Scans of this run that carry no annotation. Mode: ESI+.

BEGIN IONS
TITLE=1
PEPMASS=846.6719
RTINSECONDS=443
184.0741 10
788.6165 100
846.6697 20
END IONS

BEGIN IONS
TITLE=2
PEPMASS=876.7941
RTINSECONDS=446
184.0728 6
575.4946 2
576.5101 2
577.5167 54
579.5255 2
602.5179 3
603.5328 33
788.6252 4
789.6173 35
817.5164 3
818.6403 1
859.7505 2
876.7999 100
END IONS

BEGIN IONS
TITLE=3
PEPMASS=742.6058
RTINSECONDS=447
102.0923 1
102.1292 1
184.0726 21
341.3063 1
397.2949 1
469.3539 1
551.5003 2
579.5322 1
600.5077 1
601.5189 20
627.5349 3
627.5696 1
707.4884 1
707.5897 2
742.6099 100
END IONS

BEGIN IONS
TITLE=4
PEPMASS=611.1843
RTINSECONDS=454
95.0867 2
123.1174 2
239.2372 4
240.2407 2
245.2268 5
246.2305 4
257.2483 2
263.2375 13
264.2412 10
311.2586 24
312.2628 21
313.2731 74
314.2764 66
331.2843 2
332.2889 2
337.2728 70
338.2768 61
339.2900 30
340.2932 33
575.5029 28
576.5055 100
593.5153 3
594.5173 15
END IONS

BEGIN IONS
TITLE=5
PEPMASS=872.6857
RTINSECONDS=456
184.0721 11
573.4915 2
575.5045 5
599.5057 3
687.6280 4
731.6068 2
789.6165 5
814.6317 100
END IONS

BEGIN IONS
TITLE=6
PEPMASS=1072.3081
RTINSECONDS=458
147.0656 1
207.0327 2
221.0836 3
223.0632 3
266.9998 5
281.0515 14
295.1034 1
297.0818 3
341.0190 14
355.0707 40
369.1243 1
371.1021 42
415.0374 3
429.0896 32
445.1209 34
503.1091 17
519.1403 7
577.1262 5
593.1545 2
667.1752 2
741.1971 1
799.1858 2
815.2089 2
1021.2391 3
1037.2732 32
1068.8829 1
1072.3082 100
END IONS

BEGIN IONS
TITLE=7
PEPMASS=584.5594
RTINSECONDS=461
60.0471 1
252.2623 1
270.2810 1
282.2780 13
285.2429 2
300.2905 19
311.2590 8
313.2738 11
339.2863 1
549.4871 46
566.5400 3
566.5688 1
567.5005 2
567.5644 2
584.5613 100
END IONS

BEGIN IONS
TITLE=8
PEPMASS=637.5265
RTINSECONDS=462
245.2263 2
263.2368 5
264.2409 4
265.2526 2
337.2733 49
338.2772 53
339.2892 51
340.2927 53
528.4849 3
546.4960 2
601.5204 4
602.5203 100
620.5312 31
END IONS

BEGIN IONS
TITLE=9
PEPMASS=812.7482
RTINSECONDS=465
125.0002 3
184.0735 100
627.5315 2
629.5956 2
753.5953 4
795.6760 4
END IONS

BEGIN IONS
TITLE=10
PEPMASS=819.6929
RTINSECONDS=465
184.0733 19
586.5919 1
604.6085 1
612.6030 1
636.6309 1
760.6141 1
761.5839 2
761.6113 1
790.6102 1
817.0635 1
819.6883 100
END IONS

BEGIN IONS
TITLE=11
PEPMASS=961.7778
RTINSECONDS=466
184.0731 16
787.6677 100
961.7808 99
END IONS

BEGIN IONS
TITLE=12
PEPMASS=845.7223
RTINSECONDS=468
184.0735 18
787.6687 100
845.7192 22
END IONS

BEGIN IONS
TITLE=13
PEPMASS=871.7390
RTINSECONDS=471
184.0737 15
811.6528 3
812.5893 2
813.6083 5
813.6835 100
END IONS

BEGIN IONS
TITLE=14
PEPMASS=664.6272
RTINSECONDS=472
289.2529 3
290.2581 5
291.2615 3
314.2830 3
337.2755 4
338.2773 8
339.2887 26
340.2928 31
341.2970 21
363.2903 10
364.2932 22
365.2999 23
366.3094 4
367.3142 4
390.3068 2
439.2042 5
440.2077 5
495.2662 9
496.2700 27
551.3324 6
552.3317 29
607.3921 4
608.3965 32
627.5367 2
628.5375 3
629.5447 100
646.6177 6
647.5548 76
END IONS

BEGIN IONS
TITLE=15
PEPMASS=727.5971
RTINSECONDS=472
59.0623 3
59.0685 1
295.1918 6
313.2778 2
339.2834 1
340.2998 3
369.2346 1
454.3646 1
551.4200 2
551.4943 1
577.5251 1
578.5331 8
607.4603 13
608.4865 1
666.4630 1
667.4325 1
667.4833 37
667.5455 1
668.4758 4
686.4229 4
686.4525 4
686.4966 2
692.5656 2
692.5906 2
697.5461 2
697.5666 1
710.5956 3
727.5930 100
END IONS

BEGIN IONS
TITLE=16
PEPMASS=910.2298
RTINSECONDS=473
313.2792 2
341.0154 3
342.0168 2
343.0134 3
355.0731 10
356.0588 3
357.0681 9
371.0963 6
372.1074 6
373.0973 9
429.0805 2
431.0835 3
445.1216 4
446.1296 4
447.1192 8
505.1077 2
605.5551 2
773.6459 3
809.6301 6
828.5507 2
852.6727 13
852.7170 3
874.7985 3
875.6977 4
892.7689 36
892.8353 3
893.7281 4
910.2434 100
END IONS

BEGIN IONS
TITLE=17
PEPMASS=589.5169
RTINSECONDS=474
313.2748 6
314.2773 12
315.2815 15
316.2837 7
552.4992 3
552.5225 2
553.5124 3
554.5146 80
572.5248 4
589.5211 100
END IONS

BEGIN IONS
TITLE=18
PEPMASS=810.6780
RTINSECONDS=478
124.9995 2
184.0724 100
264.2676 11
612.6052 6
626.5861 3
627.5868 19
630.6178 24
648.6274 3
669.6060 4
750.5740 3
751.5780 40
792.6718 47
808.0213 3
END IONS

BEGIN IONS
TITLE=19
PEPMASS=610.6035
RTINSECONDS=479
263.2378 4
311.2589 7
313.2738 48
337.2731 42
339.2907 10
575.5038 100
577.5189 3
593.5164 8
END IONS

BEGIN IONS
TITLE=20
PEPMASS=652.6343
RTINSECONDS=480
59.0635 11
245.2236 3
263.2399 7
264.2696 3
265.2545 2
282.2783 2
337.2748 2
339.2857 6
340.3009 2
353.2702 16
355.2848 55
365.2993 2
379.2862 95
381.3018 35
407.3140 5
547.4767 9
575.5004 60
576.5699 4
603.5380 7
617.5419 16
634.6173 16
635.5143 2
635.5551 8
652.6284 100
END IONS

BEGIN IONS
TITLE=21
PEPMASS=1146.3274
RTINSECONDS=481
207.0324 1
221.0838 3
223.0628 2
266.9996 4
281.0519 9
295.1035 1
297.0824 2
341.0193 10
355.0713 28
369.1227 1
371.1023 30
415.0377 2
429.0897 27
445.1218 25
503.1088 12
519.1392 6
577.1263 3
593.1568 1
651.1432 2
741.1978 2
815.2184 1
873.2049 1
889.2330 2
1095.2571 3
1111.2933 29
1112.2893 1
1142.6671 1
1146.3280 100
END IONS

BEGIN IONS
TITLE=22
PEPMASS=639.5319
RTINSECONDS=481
121.1012 2
135.1169 2
247.2419 3
248.2457 2
265.2530 6
266.2564 5
339.2886 75
340.2925 79
602.6161 2
603.5360 6
604.5365 100
622.5482 20
END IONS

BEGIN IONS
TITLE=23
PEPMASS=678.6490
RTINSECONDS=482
59.0629 8
184.0713 1
197.0772 4
198.0885 2
264.2696 1
304.2741 1
309.1857 1
339.2839 1
340.2889 2
340.3047 1
356.2858 1
369.3455 1
379.2959 1
381.3042 2
577.5695 3
580.5330 3
601.5182 1
602.5724 3
643.5202 1
643.5410 1
643.5615 2
660.6029 1
660.6324 3
661.4526 5
661.4988 1
661.5286 3
661.5610 2
678.6488 100
END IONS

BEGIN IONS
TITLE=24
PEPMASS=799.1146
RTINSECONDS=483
184.0736 27
264.2696 22
265.2723 8
282.2811 2
600.6051 7
601.6150 12
602.6230 2
603.6234 3
618.6226 22
619.6233 37
637.6292 5
658.5827 4
780.6725 36
781.6732 100
END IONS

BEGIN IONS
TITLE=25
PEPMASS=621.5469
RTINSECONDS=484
250.2523 2
251.2563 2
262.2535 25
263.2567 22
264.2688 4
265.2620 6
280.2643 4
281.2680 3
339.2901 40
341.3047 3
573.5834 3
585.5796 11
603.5855 100
621.5549 53
END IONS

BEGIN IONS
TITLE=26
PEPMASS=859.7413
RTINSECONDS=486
184.0727 19
801.6805 100
END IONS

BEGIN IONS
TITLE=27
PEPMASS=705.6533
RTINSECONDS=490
59.0631 100
184.0740 9
604.6095 13
628.5978 4
629.6041 10
629.6229 6
703.4121 8
END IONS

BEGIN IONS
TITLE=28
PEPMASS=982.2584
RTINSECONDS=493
207.0324 1
223.0634 1
266.9991 2
281.0505 6
297.0825 2
299.0622 1
341.0185 6
355.0701 19
371.1012 20
415.0407 1
429.0891 9
445.1189 14
503.1073 2
519.1384 3
808.5836 1
982.2593 100
END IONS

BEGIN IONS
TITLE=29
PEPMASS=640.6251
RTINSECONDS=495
264.2701 2
282.2793 4
300.2901 3
318.2999 2
337.2697 2
338.2769 6
339.2878 14
340.2920 20
341.2976 17
342.3085 8
343.3124 4
604.6036 4
605.5414 88
622.6109 41
623.5491 6
640.6183 100
END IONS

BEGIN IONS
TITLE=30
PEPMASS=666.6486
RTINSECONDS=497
59.0632 2
263.2383 6
272.2397 2
289.2502 2
290.2552 4
311.2918 3
313.2688 2
314.2765 3
338.2766 4
339.2806 5
340.2970 5
341.3024 14
342.3055 17
343.3089 9
363.2824 6
364.2932 11
365.2973 8
367.2884 7
368.3200 4
369.2988 44
393.2997 67
395.3152 15
575.5036 59
629.5488 3
630.5463 3
631.5555 100
648.6284 21
649.5691 37
END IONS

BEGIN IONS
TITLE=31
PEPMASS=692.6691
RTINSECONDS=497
59.0635 14
302.1413 8
317.2797 6
318.2861 8
338.2810 7
339.2878 21
340.2914 31
341.2958 17
367.3191 10
368.3223 10
391.3201 11
392.3197 14
392.3376 7
393.3304 23
395.3180 9
413.2699 19
414.2635 12
414.2822 5
421.3225 5
421.3445 10
437.3622 10
475.3842 6
573.4824 26
577.5193 71
591.5975 7
657.5699 95
674.6436 8
675.5822 100
END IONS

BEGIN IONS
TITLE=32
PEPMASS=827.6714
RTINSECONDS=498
184.0729 20
185.0807 1
197.0795 1
576.4962 2
614.6141 1
632.6267 1
633.6347 1
644.6318 1
654.6228 3
655.6159 5
656.6215 1
686.6060 2
726.5294 1
778.6087 4
779.6024 4
779.6272 3
780.5717 1
780.6143 3
781.6227 1
792.7037 1
798.1302 1
810.6147 6
815.6898 11
816.7027 24
817.7043 13
818.7082 2
825.0845 1
827.6831 100
END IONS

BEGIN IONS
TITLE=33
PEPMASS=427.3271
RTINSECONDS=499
81.0683 1
86.0932 2
118.9209 2
118.9310 1
136.9307 4
139.1257 2
162.9460 15
162.9607 3
163.9468 1
166.0607 2
184.0789 5
185.1158 7
222.0218 7
235.1295 1
264.2694 14
265.2658 4
308.2023 2
315.2306 1
315.2657 3
406.3416 3
417.0049 1
418.3211 27
418.8083 1
418.8289 7
418.8461 2
427.3251 100
END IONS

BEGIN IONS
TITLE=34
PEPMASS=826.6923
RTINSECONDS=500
184.0730 42
197.0792 6
237.1128 2
313.2720 3
529.4059 2
575.5016 9
627.5285 6
633.6403 3
643.6183 5
654.6098 15
655.6160 6
685.6180 13
766.6186 2
767.4615 4
767.5622 5
767.6066 17
778.6106 32
779.5941 9
779.6409 3
791.5847 3
809.6120 19
809.6454 5
815.6975 100
816.7048 33
823.9972 3
END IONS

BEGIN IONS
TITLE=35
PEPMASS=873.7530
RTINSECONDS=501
184.0738 14
815.7021 100
873.7563 26
END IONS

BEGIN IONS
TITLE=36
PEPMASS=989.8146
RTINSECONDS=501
184.0734 13
815.7002 100
989.8123 97
END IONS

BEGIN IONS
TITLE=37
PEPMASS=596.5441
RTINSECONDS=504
225.1136 1
226.2179 3
254.2475 40
282.2809 5
285.2265 7
291.1525 1
302.2472 4
313.2623 1
330.2820 1
339.2903 5
530.5223 2
548.5389 37
561.4877 1
578.5283 1
578.5781 2
578.6087 1
579.4527 1
579.4674 2
579.5355 2
596.5430 100
END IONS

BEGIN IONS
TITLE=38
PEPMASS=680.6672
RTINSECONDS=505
59.0631 20
264.2679 2
381.2992 5
409.3304 1
439.2029 3
495.2653 11
551.3274 13
603.5367 2
604.6006 8
607.3920 18
662.6434 2
663.4551 51
680.6654 100
END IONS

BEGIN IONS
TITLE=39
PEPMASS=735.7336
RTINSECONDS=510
88.1132 28
184.0732 6
185.0751 1
264.2688 5
612.6095 2
630.6158 26
648.6298 9
735.7337 100
END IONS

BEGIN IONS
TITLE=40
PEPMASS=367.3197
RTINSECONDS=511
69.0707 1
81.0719 1
83.0859 1
88.1125 48
89.1157 17
97.0999 1
109.0998 1
149.1354 1
279.0952 1
280.1020 1
322.3085 5
367.3187 100
END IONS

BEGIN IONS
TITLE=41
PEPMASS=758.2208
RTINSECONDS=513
147.0654 2
184.0737 26
207.0307 1
221.0846 3
267.0039 1
281.0510 17
295.1009 1
326.9680 2
341.0201 7
355.0698 5
369.1234 1
415.0374 5
429.0885 9
503.1093 13
756.1484 1
758.2252 100
END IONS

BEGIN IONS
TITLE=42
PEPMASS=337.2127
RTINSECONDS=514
59.0627 100
81.0720 2
95.0865 2
279.0964 4
337.2165 49
END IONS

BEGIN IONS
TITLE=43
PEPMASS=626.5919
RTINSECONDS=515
266.2838 6
267.2688 1
297.2610 7
314.2878 18
315.2723 5
332.2986 9
560.5816 1
578.5875 5
591.5598 2
608.5848 40
609.5687 2
626.5914 100
END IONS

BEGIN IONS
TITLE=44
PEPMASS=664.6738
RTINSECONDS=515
59.0624 6
264.2717 8
278.2846 4
289.2501 4
337.2745 8
339.2897 9
341.3043 6
342.2969 3
363.2831 3
367.3222 5
377.2467 4
383.1371 3
384.1444 5
439.1995 3
439.2195 4
440.2024 15
495.2571 18
496.2718 64
549.4792 5
551.3264 11
552.3326 65
607.3898 15
608.3955 100
608.5619 3
629.5449 45
646.6439 32
647.5529 13
647.6651 6
END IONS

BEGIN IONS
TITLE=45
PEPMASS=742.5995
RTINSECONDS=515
203.1809 1
229.1817 1
269.2279 1
281.0515 1
293.2198 1
313.2624 1
367.3240 2
371.0926 1
387.2873 3
395.3495 6
397.3292 19
415.3258 2
421.3288 1
421.3541 1
443.3069 1
469.3321 5
601.5236 13
601.5794 1
623.5049 7
625.5151 2
627.5275 7
651.5533 1
707.5828 3
707.6104 5
707.6599 1
725.5488 1
725.6088 12
742.5961 100
END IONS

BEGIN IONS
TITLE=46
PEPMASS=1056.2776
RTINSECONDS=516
223.0632 1
267.0006 1
281.0499 4
297.0834 1
341.0192 4
355.0708 13
371.1018 16
415.0409 1
429.0913 8
445.1198 10
503.1060 2
519.1380 2
603.5332 1
605.5520 2
1056.2803 100
END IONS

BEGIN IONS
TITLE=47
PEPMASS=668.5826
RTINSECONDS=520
264.2696 6
265.2517 3
282.2778 10
300.2893 9
318.3006 5
368.3909 4
369.2997 19
395.3160 31
577.5187 24
632.6367 13
633.5759 13
650.6457 100
END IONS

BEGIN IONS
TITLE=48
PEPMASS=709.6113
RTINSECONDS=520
59.0633 8
74.0982 20
88.1141 6
165.0887 3
264.2656 16
282.2877 6
600.6032 8
604.6222 4
608.3968 4
608.6059 5
618.6205 99
622.6162 3
636.6236 40
649.5045 6
650.6460 6
692.4329 3
692.4646 2
692.4880 5
692.5166 3
692.5571 2
692.6074 12
709.6017 100
END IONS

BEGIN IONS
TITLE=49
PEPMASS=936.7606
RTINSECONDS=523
301.1400 1
311.2378 1
573.4869 9
574.4916 1
575.5026 2
589.4824 1
591.4989 2
597.4968 1
599.5099 1
621.4925 1
623.4993 1
639.5008 1
645.4821 1
647.4998 2
658.6135 36
663.4943 1
901.7315 19
919.7319 3
936.7477 100
END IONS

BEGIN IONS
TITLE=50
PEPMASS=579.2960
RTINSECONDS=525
301.1418 100
579.2938 16
END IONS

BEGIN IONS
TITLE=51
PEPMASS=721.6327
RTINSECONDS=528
59.0618 20
263.2358 4
397.3448 4
421.3301 32
422.3353 47
423.3525 42
424.3488 61
425.3589 4
447.3532 8
448.3461 11
449.3553 4
450.3653 11
573.4853 7
574.4688 5
574.4996 13
580.5420 13
601.5264 26
602.5268 100
606.5515 6
606.5815 4
620.6326 10
630.5637 7
686.6042 11
703.6680 4
704.4866 9
704.5867 23
705.4996 11
719.2699 5
END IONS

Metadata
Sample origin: Mus musculus
Material: liver
Genotype: knockout
Method: QTOF positive mode
Medium: high fat diet for 10 weeks
Study: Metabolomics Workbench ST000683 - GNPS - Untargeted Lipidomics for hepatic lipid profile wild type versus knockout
